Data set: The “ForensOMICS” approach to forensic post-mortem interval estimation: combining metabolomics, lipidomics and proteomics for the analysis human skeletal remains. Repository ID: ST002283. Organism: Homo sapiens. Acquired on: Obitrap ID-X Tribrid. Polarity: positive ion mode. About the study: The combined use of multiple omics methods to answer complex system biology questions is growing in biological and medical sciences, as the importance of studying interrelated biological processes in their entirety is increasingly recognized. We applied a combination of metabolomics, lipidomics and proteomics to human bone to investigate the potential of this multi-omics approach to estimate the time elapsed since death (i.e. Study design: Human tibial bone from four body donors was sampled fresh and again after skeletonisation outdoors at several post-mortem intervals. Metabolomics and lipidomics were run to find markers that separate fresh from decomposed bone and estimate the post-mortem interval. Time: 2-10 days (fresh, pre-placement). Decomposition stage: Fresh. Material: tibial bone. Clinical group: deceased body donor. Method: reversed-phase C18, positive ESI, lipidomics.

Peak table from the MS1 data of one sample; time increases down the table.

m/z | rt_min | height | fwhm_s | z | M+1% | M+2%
519.3785 | 9.25 | 4.8e5 | 8 | - | - | -
585.4780 | 9.25 | 3.6e5 | 24 | - | - | -
1014.7981 | 9.25 | 3.5e5 | 19 | - | - | -
692.6203 | 9.25 | 3.3e5 | 6 | - | - | -
604.6020 | 9.25 | 3.2e5 | 3 | - | - | -
959.8114 | 9.26 | 1.3e6 | 6 | - | - | -
992.8121 | 9.26 | 4.3e5 | 13 | - | - | -
776.6415 | 9.26 | 4.3e5 | 11 | - | - | -
616.4912 | 9.26 | 2.9e5 | 9 | - | - | -
636.7816 | 9.27 | 4.0e5 | 5 | - | - | -
802.6558 | 9.27 | 3.9e5 | 2 | 1 | 59 | -
593.0902 | 9.27 | 3.7e5 | 9 | - | - | -
554.4637 | 9.27 | 3.3e5 | 9 | - | - | -
597.7528 | 9.27 | 2.8e5 | 17 | - | - | -
974.8024 | 9.28 | 1.5e6 | 46 | - | - | -
929.7550 | 9.28 | 1.2e6 | 11 | - | - | -
830.6885 | 9.28 | 1.0e6 | 7 | 1 | 64 | -
858.7193 | 9.28 | 9.9e5 | 11 | 1 | 67 | -
512.4474 | 9.28 | 9.1e5 | 5 | 1 | 46 | -
920.7557 | 9.28 | 8.7e5 | 21 | - | - | -
999.8065 | 9.28 | 5.8e5 | 26 | - | - | -
1001.8220 | 9.28 | 5.6e5 | 19 | - | - | -
989.7854 | 9.28 | 3.5e5 | 30 | - | - | -
815.0794 | 9.28 | 3.2e5 | 17 | - | - | -
842.6904 | 9.28 | 3.2e5 | 5 | - | - | -
1009.7451 | 9.28 | 3.1e5 | 14 | - | - | -
895.7428 | 9.28 | 2.8e5 | 18 | - | - | -
833.7081 | 9.29 | 8.3e5 | 18 | - | - | -
568.7364 | 9.30 | 4.2e5 | 22 | - | - | -
639.6412 | 9.30 | 4.2e5 | 5 | - | - | -
519.0439 | 9.30 | 4.1e5 | 11 | - | - | -
578.4149 | 9.30 | 4.1e5 | 12 | - | - | -
500.3807 | 9.30 | 2.9e5 | 7 | - | - | -
616.5652 | 9.31 | 1.3e6 | 5 | 1 | 51 | -
946.7714 | 9.31 | 1.1e6 | 31 | - | - | -
921.7591 | 9.31 | 5.0e5 | 24 | - | - | -
524.3766 | 9.31 | 3.3e5 | 10 | - | - | -
675.6418 | 9.32 | 3.0e5 | 3 | - | - | -
691.6724 | 9.33 | 1.5e6 | 5 | 1 | 54 | 18
1136.8045 | 9.33 | 6.2e5 | 5 | 1 | 67 | -
630.5827 | 9.33 | 3.8e5 | 3 | - | - | -
596.5624 | 9.33 | 3.8e5 | 6 | - | - | -
975.8063 | 9.34 | 8.5e5 | 19 | - | - | -
823.6689 | 9.35 | 9.4e5 | 5 | 1 | 40 | -
1000.8178 | 9.35 | 8.0e5 | 34 | - | - | -
947.7751 | 9.35 | 7.4e5 | 27 | - | - | -
622.5777 | 9.35 | 6.8e5 | 5 | 1 | 44 | -
1002.8318 | 9.35 | 5.4e5 | 12 | - | - | -
650.6094 | 9.35 | 3.3e5 | 5 | - | - | -
574.5205 | 9.36 | 4.5e5 | 5 | 1 | 32 | -
529.4630 | 9.36 | 3.2e5 | 5 | - | - | -
642.5811 | 9.38 | 1.3e6 | 5 | 1 | 43 | -
806.6876 | 9.38 | 1.1e6 | 18 | 1 | 58 | -
886.7494 | 9.38 | 6.2e5 | 14 | - | - | -
884.7359 | 9.38 | 5.9e5 | 13 | 1 | 59 | -
665.6571 | 9.38 | 4.3e5 | 5 | 1 | 56 | -
616.9609 | 9.38 | 3.3e5 | 37 | - | - | -
1026.8332 | 9.38 | 2.9e5 | 9 | - | - | -
1003.8365 | 9.38 | 2.9e5 | 14 | - | - | -
926.7456 | 9.39 | 7.1e5 | 19 | 1 | 74 | -
740.6419 | 9.41 | 7.4e5 | 10 | - | - | -
779.6604 | 9.41 | 4.0e5 | 23 | - | - | -
769.6747 | 9.42 | 6.8e5 | 10 | 1 | 28 | -
804.6729 | 9.42 | 5.6e5 | 9 | - | - | -
823.6836 | 9.42 | 3.1e5 | 3 | - | - | -
912.7655 | 9.43 | 5.9e5 | 9 | - | - | -
824.6984 | 9.43 | 5.9e5 | 8 | - | - | -
882.7380 | 9.43 | 3.6e5 | 6 | 1 | 43 | -
852.7276 | 9.46 | 1.3e6 | 13 | 1 | 47 | -
1008.8405 | 9.46 | 6.5e5 | 16 | 1 | 61 | 33
510.4378 | 9.46 | 5.5e5 | 11 | - | - | -
855.6695 | 9.46 | 5.1e5 | 9 | 1 | 48 | -
741.6451 | 9.46 | 4.5e5 | 10 | - | - | -
773.6200 | 9.46 | 3.9e5 | 15 | - | - | -
848.6983 | 9.46 | 3.9e5 | 5 | 1 | 68 | -
554.0606 | 9.46 | 3.6e5 | 62 | - | - | -
636.4474 | 9.46 | 3.6e5 | 27 | - | - | -
923.6394 | 9.46 | 3.2e5 | 11 | - | - | -
745.5938 | 9.46 | 3.1e5 | 9 | - | - | -
549.0638 | 9.47 | 3.2e5 | 6 | - | - | -
832.2423 | 9.50 | 1.2e6 | 5 | 1 | 74 | 59
771.6127 | 9.51 | 1.6e6 | 9 | 1 | 70 | -
854.7447 | 9.51 | 7.4e5 | 9 | 1 | 47 | -
910.7537 | 9.51 | 4.5e5 | 8 | 1 | 79 | -
896.7539 | 9.51 | 4.0e5 | 7 | - | - | -
881.6852 | 9.52 | 9.5e5 | 9 | 1 | 47 | -
596.5992 | 9.52 | 6.8e5 | 5 | 1 | 47 | -
923.6381 | 9.52 | 3.8e5 | 5 | - | - | -
837.7364 | 9.52 | 3.7e5 | 11 | - | - | -
797.6284 | 9.53 | 1.5e6 | 9 | 1 | 58 | 17
880.7586 | 9.53 | 1.5e6 | 10 | 1 | 48 | -
666.6412 | 9.53 | 9.3e5 | 5 | 1 | 56 | -
966.8308 | 9.53 | 5.9e5 | 13 | - | - | -
1034.8602 | 9.53 | 4.6e5 | 9 | - | - | -
809.7075 | 9.53 | 4.3e5 | 12 | - | - | -
996.7340 | 9.53 | 4.3e5 | 4 | 1 | 67 | -
938.7948 | 9.53 | 4.2e5 | 10 | - | - | -
782.6876 | 9.53 | 3.6e5 | 5 | - | - | -
648.6303 | 9.54 | 1.2e6 | 6 | 1 | 53 | -
803.7008 | 9.54 | 6.3e5 | 6 | - | - | -
907.7004 | 9.55 | 1.2e6 | 12 | - | - | -
798.6831 | 9.55 | 1.1e6 | 4 | 1 | 66 | -
883.6995 | 9.55 | 6.3e5 | 11 | 1 | 40 | -
1006.8261 | 9.55 | 4.7e5 | 6 | - | - | -
583.4115 | 9.56 | 3.8e5 | 36 | - | - | -
597.7524 | 9.56 | 3.6e5 | 9 | - | - | -
607.7653 | 9.56 | 3.4e5 | 16 | - | - | -
594.9483 | 9.56 | 3.4e5 | 19 | - | - | -
612.4289 | 9.56 | 3.1e5 | 15 | - | - | -
979.7689 | 9.56 | 2.8e5 | 7 | - | - | -
593.5995 | 9.58 | 1.1e6 | 5 | 1 | 47 | -
638.6574 | 9.58 | 9.5e5 | 4 | 1 | 35 | -
616.6042 | 9.58 | 8.8e5 | 5 | 1 | 52 | 29
847.7228 | 9.58 | 5.1e5 | 15 | - | - | -
640.6255 | 9.58 | 3.9e5 | 5 | - | - | -
967.8371 | 9.58 | 3.8e5 | 14 | - | - | -
651.4575 | 9.58 | 3.5e5 | 16 | - | - | -
804.7047 | 9.58 | 3.1e5 | 5 | - | - | -
870.7228 | 9.58 | 2.8e5 | 8 | - | - | -
863.7532 | 9.58 | 1.1e6 | 13 | 1 | 34 | -
656.5968 | 9.58 | 6.7e5 | 3 | 1 | 33 | -
908.7039 | 9.58 | 6.7e5 | 11 | - | - | -
846.7190 | 9.61 | 8.8e5 | 15 | - | - | -
609.6022 | 9.62 | 9.9e5 | 5 | - | - | -
826.7027 | 9.63 | 3.8e5 | 9 | - | - | -
905.6705 | 9.63 | 3.7e5 | 4 | - | - | -
706.5994 | 9.63 | 2.8e5 | 3 | - | - | -
909.7158 | 9.64 | 1.6e6 | 12 | 1 | 53 | -
590.5883 | 9.64 | 8.2e5 | 5 | 1 | 55 | -
427.3284 | 9.64 | 6.1e5 | 5 | 2 | 56 | -
630.5812 | 9.64 | 4.6e5 | 5 | - | - | -
838.1842 | 9.64 | 4.3e5 | 4 | - | - | -
923.6753 | 9.64 | 3.1e5 | 6 | - | - | -
822.3014 | 9.64 | 2.9e5 | 4 | - | - | -
925.6890 | 9.64 | 2.8e5 | 6 | - | - | -
1184.8469 | 9.65 | 4.5e5 | 8 | 1 | 45 | -
899.6550 | 9.65 | 3.2e5 | 6 | - | - | -
871.7396 | 9.65 | 2.9e5 | 4 | - | - | -
964.8181 | 9.66 | 1.2e6 | 12 | 1 | 81 | -
1080.8000 | 9.66 | 7.5e5 | 6 | - | - | -
1168.8518 | 9.66 | 7.1e5 | 7 | - | - | -
969.7740 | 9.66 | 6.3e5 | 8 | - | - | -
825.6985 | 9.66 | 6.0e5 | 8 | - | - | -
865.6900 | 9.66 | 5.9e5 | 13 | - | - | -
872.7358 | 9.66 | 5.5e5 | 13 | 1 | 87 | -
1008.7409 | 9.66 | 5.1e5 | 6 | - | - | -
858.6028 | 9.66 | 5.0e5 | 3 | - | - | -
784.6683 | 9.66 | 4.7e5 | 4 | - | - | -
1140.8214 | 9.66 | 4.6e5 | 8 | 1 | 46 | -
1096.7949 | 9.66 | 4.2e5 | 7 | - | - | -
509.7002 | 9.66 | 3.4e5 | 29 | - | - | -
938.7513 | 9.66 | 3.2e5 | 9 | 1 | 87 | -
935.7313 | 9.67 | 1.8e6 | 9 | 1 | 54 | -
992.8491 | 9.67 | 1.6e6 | 12 | 1 | 74 | 20
990.8346 | 9.67 | 1.5e6 | 7 | 1 | 84 | -
1018.8657 | 9.67 | 1.4e6 | 9 | 1 | 90 | 35
732.5474 | 9.67 | 1.3e6 | 5 | - | - | -
806.6883 | 9.67 | 1.2e6 | 10 | 1 | 52 | -
808.7026 | 9.67 | 1.1e6 | 4 | - | - | -
810.6834 | 9.67 | 8.8e5 | 4 | 1 | 52 | 29
953.8219 | 9.67 | 6.6e5 | 15 | - | - | -
780.6724 | 9.67 | 5.9e5 | 10 | 1 | 59 | -
996.7919 | 9.67 | 5.8e5 | 8 | 1 | 45 | -
995.7902 | 9.67 | 5.7e5 | 6 | - | - | -
534.0539 | 9.67 | 5.7e5 | 16 | - | - | -
539.3855 | 9.67 | 4.6e5 | 8 | - | - | -
815.0789 | 9.67 | 3.9e5 | 6 | 2 | 104 | -
1003.8364 | 9.67 | 3.8e5 | 7 | - | - | -
690.9984 | 9.67 | 3.8e5 | 9 | - | - | -
922.6672 | 9.67 | 3.7e5 | 8 | - | - | -
843.7200 | 9.67 | 3.6e5 | 8 | - | - | -
598.0868 | 9.67 | 3.5e5 | 5 | 3 | 88 | -
622.4411 | 9.67 | 3.3e5 | 16 | - | - | -
1035.8632 | 9.67 | 3.2e5 | 11 | - | - | -
436.4010 | 9.67 | 3.2e5 | 26 | - | - | -
822.5750 | 9.67 | 3.1e5 | 13 | - | - | -
642.4801 | 9.67 | 2.9e5 | 5 | - | - | -
1007.8259 | 9.67 | 2.8e5 | 24 | - | - | -
968.1671 | 9.67 | 2.8e5 | 3 | - | - | -
933.7160 | 9.68 | 1.1e6 | 15 | 1 | 51 | -
902.6311 | 9.68 | 3.5e5 | 20 | - | - | -
828.6921 | 9.68 | 3.2e5 | 5 | - | - | -
491.8774 | 9.68 | 3.0e5 | 41 | - | - | -
952.8173 | 9.69 | 1.2e6 | 14 | - | - | -
1097.7983 | 9.69 | 4.9e5 | 6 | - | - | -
864.7296 | 9.69 | 3.8e5 | 8 | - | - | -
866.6943 | 9.69 | 3.8e5 | 14 | - | - | -
845.7065 | 9.69 | 3.7e5 | 3 | - | - | -
583.0770 | 9.69 | 3.3e5 | 29 | - | - | -
980.8492 | 9.69 | 3.3e5 | 13 | 1 | 86 | -
786.6985 | 9.75 | 1.1e6 | 7 | 1 | 77 | -
758.6674 | 9.75 | 8.9e5 | 6 | 1 | 42 | -
607.0959 | 9.75 | 6.7e5 | 2 | - | - | -
978.7753 | 9.75 | 5.4e5 | 5 | - | - | -
892.7091 | 9.75 | 5.3e5 | 15 | - | - | -
750.6406 | 9.75 | 4.9e5 | 10 | - | - | -
870.7385 | 9.75 | 4.7e5 | 4 | - | - | -
554.4638 | 9.75 | 3.8e5 | 31 | - | - | -
717.5213 | 9.75 | 3.7e5 | 4 | - | - | -
824.6975 | 9.75 | 3.7e5 | 8 | - | - | -
963.7753 | 9.75 | 3.3e5 | 8 | - | - | -
528.4386 | 9.75 | 3.2e5 | 5 | - | - | -
668.9856 | 9.75 | 3.0e5 | 8 | - | - | -
724.6255 | 9.76 | 1.3e6 | 6 | 1 | 52 | -
696.5944 | 9.76 | 3.0e5 | 4 | - | - | -
822.6823 | 9.76 | 3.0e5 | 4 | - | - | -
832.7040 | 9.77 | 1.3e6 | 12 | 1 | 59 | -
750.5600 | 9.77 | 1.1e6 | 9 | 1 | 43 | -
605.5517 | 9.77 | 8.5e5 | 4 | 1 | 41 | -
892.7598 | 9.77 | 5.6e5 | 10 | 1 | 67 | -
614.5729 | 9.77 | 3.2e5 | 2 | - | - | -
666.6048 | 9.78 | 1.1e6 | 6 | 1 | 52 | -
645.5446 | 9.78 | 9.0e5 | 6 | 1 | 45 | -
918.7767 | 9.78 | 7.7e5 | 13 | 1 | 66 | -
773.6552 | 9.78 | 5.9e5 | 4 | 1 | 63 | -
917.7208 | 9.78 | 5.7e5 | 15 | - | - | -
722.5289 | 9.78 | 3.7e5 | 10 | 1 | 62 | -
838.7142 | 9.78 | 2.8e5 | 4 | 1 | 64 | -
891.7054 | 9.79 | 8.7e5 | 12 | - | - | -
668.6195 | 9.79 | 7.3e5 | 4 | 1 | 40 | -
891.7500 | 9.79 | 3.7e5 | 10 | - | - | -
694.6359 | 9.79 | 3.1e5 | 3 | - | - | -
922.7711 | 9.82 | 1.0e6 | 17 | - | - | -
890.7438 | 9.82 | 4.8e5 | 8 | - | - | -
705.5035 | 9.82 | 4.5e5 | 11 | - | - | -
918.7254 | 9.82 | 4.0e5 | 10 | - | - | -
692.6620 | 9.82 | 3.1e5 | 8 | - | - | -
944.7934 | 9.83 | 4.6e5 | 11 | - | - | -
966.8053 | 9.83 | 3.0e5 | 6 | - | - | -
369.3531 | 9.84 | 8.4e5 | 8 | 1 | 30 | -
703.5662 | 9.84 | 8.3e5 | 5 | 1 | 56 | -
834.6805 | 9.84 | 4.8e5 | 5 | 1 | 64 | -
858.7194 | 9.85 | 1.0e6 | 13 | 1 | 59 | -
636.4474 | 9.85 | 3.2e5 | 8 | - | - | -
603.5338 | 9.85 | 2.9e5 | 2 | - | - | -
598.5784 | 9.87 | 8.5e5 | 4 | 1 | 32 | -
677.6931 | 9.87 | 6.4e5 | 4 | 1 | 53 | -
777.5791 | 9.87 | 3.5e5 | 7 | - | - | -
945.6535 | 9.87 | 2.8e5 | 40 | - | - | -
948.7869 | 9.88 | 1.6e6 | 16 | 1 | 58 | -
976.8181 | 9.88 | 1.3e6 | 17 | 1 | 71 | -
624.5938 | 9.88 | 1.2e6 | 6 | 1 | 54 | -
1010.8560 | 9.88 | 1.1e6 | 12 | 1 | 74 | -
1036.8760 | 9.88 | 9.8e5 | 9 | 1 | 82 | -
910.7519 | 9.88 | 9.4e5 | 11 | - | - | -
848.7347 | 9.88 | 7.3e5 | 7 | 1 | 59 | -
1080.8000 | 9.88 | 7.0e5 | 17 | - | - | -
923.7750 | 9.88 | 6.8e5 | 15 | - | - | -
656.5838 | 9.88 | 6.4e5 | 6 | 1 | 57 | -
684.6151 | 9.88 | 6.4e5 | 5 | 1 | 43 | -
820.7042 | 9.88 | 6.2e5 | 6 | 1 | 62 | -
962.7889 | 9.88 | 4.5e5 | 5 | - | - | -
541.4515 | 9.88 | 3.9e5 | 4 | - | - | -
861.6713 | 9.88 | 3.7e5 | 9 | - | - | -
921.7966 | 9.88 | 3.5e5 | 11 | - | - | -
663.5722 | 9.88 | 3.3e5 | 6 | - | - | -
864.6270 | 9.88 | 3.1e5 | 5 | - | - | -
923.6386 | 9.88 | 3.1e5 | 8 | - | - | -
660.5178 | 9.88 | 3.1e5 | 14 | - | - | -
919.7301 | 9.88 | 3.1e5 | 4 | - | - | -
616.9614 | 9.88 | 3.0e5 | 20 | - | - | -
732.5828 | 9.88 | 2.8e5 | 3 | - | - | -
598.4539 | 9.88 | 2.8e5 | 9 | - | - | -
906.2606 | 9.89 | 1.2e6 | 4 | 1 | 75 | 74
843.5848 | 9.89 | 6.9e5 | 9 | 1 | 35 | -
651.4570 | 9.89 | 4.8e5 | 5 | - | - | -
721.7198 | 9.89 | 3.8e5 | 5 | - | - | -
990.7984 | 9.89 | 3.2e5 | 12 | - | - | -
736.7304 | 9.89 | 3.1e5 | 4 | - | - | -
607.5668 | 9.89 | 3.1e5 | 5 | - | - | -
470.3519 | 9.89 | 2.7e5 | 71 | - | - | -
884.7353 | 9.90 | 1.3e6 | 13 | 1 | 58 | -
959.7313 | 9.90 | 4.2e5 | 5 | 1 | 49 | -
578.4149 | 9.90 | 3.4e5 | 3 | - | - | -
673.4953 | 9.90 | 3.2e5 | 16 | - | - | -
1008.8418 | 9.91 | 1.2e6 | 12 | 1 | 70 | -
876.7659 | 9.91 | 2.9e5 | 11 | - | - | -
980.7922 | 9.92 | 1.2e6 | 28 | 1 | 64 | -
952.7612 | 9.92 | 8.1e5 | 13 | 1 | 73 | -
1124.8258 | 9.92 | 8.0e5 | 7 | - | - | -
821.5716 | 9.92 | 7.5e5 | 10 | - | - | -
936.7685 | 9.92 | 5.5e5 | 9 | - | - | -
874.7501 | 9.92 | 5.2e5 | 13 | - | - | -
682.5992 | 9.92 | 4.4e5 | 8 | - | - | -
987.7834 | 9.92 | 4.3e5 | 11 | - | - | -
902.7840 | 9.92 | 3.8e5 | 9 | 1 | 59 | -
1013.8007 | 9.92 | 3.6e5 | 7 | - | - | -
628.6017 | 9.92 | 3.4e5 | 3 | - | - | -
674.6462 | 9.93 | 7.0e5 | 5 | 1 | 63 | -
911.7525 | 9.93 | 5.4e5 | 8 | - | - | -
651.6768 | 9.93 | 4.2e5 | 4 | - | - | -
988.8188 | 9.93 | 3.2e5 | 8 | - | - | -
651.1227 | 9.93 | 3.2e5 | 23 | - | - | -
534.3887 | 9.93 | 3.2e5 | 10 | - | - | -
667.6726 | 9.94 | 1.2e6 | 4 | 1 | 54 | -
883.7006 | 9.95 | 1.5e6 | 9 | 1 | 40 | -
995.8680 | 9.95 | 1.3e6 | 13 | - | - | -
888.1128 | 9.95 | 3.5e5 | 9 | - | - | -
1014.8051 | 9.95 | 3.4e5 | 9 | - | - | -
857.6850 | 9.95 | 3.3e5 | 9 | - | - | -
875.7544 | 9.95 | 3.1e5 | 19 | - | - | -
519.0439 | 9.95 | 3.0e5 | 3 | - | - | -
697.5977 | 9.96 | 3.9e5 | 5 | - | - | -
768.6724 | 9.98 | 3.4e5 | 9 | - | - | -
899.6744 | 9.98 | 2.8e5 | 5 | - | - | -
696.5941 | 9.99 | 6.5e5 | 5 | - | - | -
724.6258 | 9.99 | 6.0e5 | 5 | 1 | 51 | -
979.7770 | 9.99 | 4.1e5 | 26 | - | - | -
629.4686 | 9.99 | 3.7e5 | 7 | - | - | -
568.4023 | 9.99 | 3.3e5 | 24 | - | - | -
769.6760 | 9.99 | 2.8e5 | 4 | - | - | -
978.7764 | 10.00 | 3.9e5 | 12 | - | - | -
885.7064 | 10.00 | 3.7e5 | 5 | - | - | -
870.7254 | 10.00 | 2.9e5 | 9 | - | - | -
911.7302 | 10.01 | 1.7e6 | 11 | - | - | -
708.6154 | 10.01 | 6.1e5 | 5 | - | - | -
925.6903 | 10.01 | 6.0e5 | 10 | - | - | -
796.7006 | 10.01 | 4.4e5 | 10 | 1 | 59 | -
597.7519 | 10.01 | 2.7e5 | 3 | - | - | -
736.6461 | 10.02 | 4.4e5 | 5 | - | - | -
583.0768 | 10.04 | 3.7e5 | 9 | - | - | -
971.7907 | 10.05 | 6.2e5 | 14 | - | - | -
972.8256 | 10.05 | 4.6e5 | 8 | 1 | 70 | -
644.6355 | 10.05 | 4.1e5 | 11 | - | - | -
709.6175 | 10.05 | 3.9e5 | 10 | - | - | -
598.0865 | 10.05 | 3.8e5 | 12 | - | - | -
900.7669 | 10.05 | 3.5e5 | 16 | - | - | -
997.8066 | 10.06 | 9.5e5 | 14 | - | - | -
879.6135 | 10.06 | 8.3e5 | 13 | - | - | -
996.8719 | 10.06 | 5.8e5 | 14 | - | - | -
951.7061 | 10.06 | 5.2e5 | 8 | 1 | 67 | 40
732.6307 | 10.06 | 4.2e5 | 7 | 1 | 69 | -
926.6947 | 10.06 | 4.0e5 | 12 | - | - | -
999.8109 | 10.06 | 3.9e5 | 8 | - | - | -
549.0637 | 10.06 | 3.2e5 | 22 | - | - | -
975.8395 | 10.07 | 3.0e5 | 4 | - | - | -
794.6882 | 10.08 | 1.2e6 | 9 | 1 | 58 | -
822.7191 | 10.08 | 1.1e6 | 9 | 1 | 65 | -
867.7057 | 10.08 | 1.1e6 | 13 | 1 | 65 | -
529.4627 | 10.08 | 8.2e5 | 4 | 1 | 43 | -
664.5889 | 10.08 | 8.2e5 | 4 | 1 | 35 | -
734.6315 | 10.08 | 7.3e5 | 8 | 1 | 38 | -
923.6389 | 10.08 | 4.1e5 | 11 | - | - | -
725.6093 | 10.08 | 4.0e5 | 4 | - | - | -
801.6980 | 10.08 | 3.8e5 | 12 | 1 | 57 | -
887.6121 | 10.08 | 3.5e5 | 13 | - | - | -
698.6091 | 10.08 | 3.5e5 | 6 | - | - | -
1018.8637 | 10.08 | 3.4e5 | 21 | - | - | -
1016.8485 | 10.08 | 3.3e5 | 16 | - | - | -
545.4578 | 10.08 | 3.1e5 | 5 | - | - | -
690.9985 | 10.08 | 3.0e5 | 5 | - | - | -
777.5790 | 10.08 | 2.9e5 | 8 | - | - | -
827.7138 | 10.09 | 1.7e6 | 13 | 1 | 59 | -
946.1548 | 10.09 | 3.3e5 | 10 | - | - | -
473.3998 | 10.09 | 3.3e5 | 4 | - | - | -
710.6281 | 10.09 | 3.3e5 | 6 | - | - | -
990.8197 | 10.09 | 3.1e5 | 10 | - | - | -
847.2945 | 10.10 | 1.4e6 | 4 | 1 | 82 | 44
963.8390 | 10.10 | 7.2e5 | 15 | - | - | -
910.7542 | 10.10 | 3.6e5 | 13 | - | - | -
1141.8241 | 10.10 | 3.4e5 | 18 | - | - | -
636.4468 | 10.10 | 3.3e5 | 7 | - | - | -
524.4535 | 10.10 | 3.2e5 | 12 | - | - | -
1009.7449 | 10.10 | 3.1e5 | 10 | - | - | -
844.5888 | 10.10 | 2.9e5 | 21 | - | - | -
846.2938 | 10.11 | 1.4e6 | 5 | - | - | -
870.7569 | 10.12 | 4.3e5 | 9 | - | - | -
910.1260 | 10.12 | 3.4e5 | 10 | - | - | -
963.7886 | 10.12 | 3.3e5 | 19 | - | - | -
624.6301 | 10.14 | 1.8e6 | 5 | 1 | 38 | 9
563.7389 | 10.14 | 4.1e5 | 6 | - | - | -
568.7360 | 10.14 | 3.9e5 | 27 | - | - | -
856.7385 | 10.14 | 3.1e5 | 5 | - | - | -
612.7626 | 10.14 | 3.0e5 | 6 | - | - | -
834.7196 | 10.15 | 8.0e5 | 16 | - | - | -
607.4307 | 10.15 | 5.7e5 | 3 | - | - | -
726.6412 | 10.15 | 3.6e5 | 11 | - | - | -
871.7588 | 10.15 | 3.5e5 | 10 | - | - | -
646.6511 | 10.15 | 3.3e5 | 4 | - | - | -
583.4115 | 10.15 | 2.9e5 | 29 | - | - | -
864.6271 | 10.16 | 2.9e5 | 23 | - | - | -
668.6569 | 10.17 | 6.7e5 | 5 | 1 | 59 | -
866.7449 | 10.18 | 3.5e5 | 9 | - | - | -
896.7737 | 10.19 | 3.1e5 | 7 | 1 | 61 | -
620.6343 | 10.20 | 1.4e6 | 5 | 1 | 47 | -
920.7926 | 10.20 | 1.2e6 | 10 | 1 | 61 | 25
843.7323 | 10.20 | 1.1e6 | 6 | 1 | 71 | 28
946.8097 | 10.20 | 1.0e6 | 12 | - | - | -
666.6411 | 10.20 | 4.1e5 | 5 | 1 | 52 | -
436.4011 | 10.20 | 2.8e5 | 19 | - | - | -
658.6128 | 10.21 | 1.1e6 | 6 | 1 | 59 | 17
892.7612 | 10.21 | 1.1e6 | 8 | 1 | 67 | -
681.6884 | 10.21 | 4.3e5 | 4 | 1 | 64 | -
519.0440 | 10.21 | 3.4e5 | 25 | - | - | -
922.6694 | 10.21 | 2.8e5 | 9 | - | - | -
990.8128 | 10.22 | 4.9e5 | 5 | - | - | -
861.7386 | 10.24 | 1.5e6 | 15 | - | - | -
980.2805 | 10.24 | 9.8e5 | 5 | 1 | 91 | 106
919.7817 | 10.24 | 5.9e5 | 6 | - | - | -
937.7681 | 10.24 | 4.3e5 | 4 | - | - | -
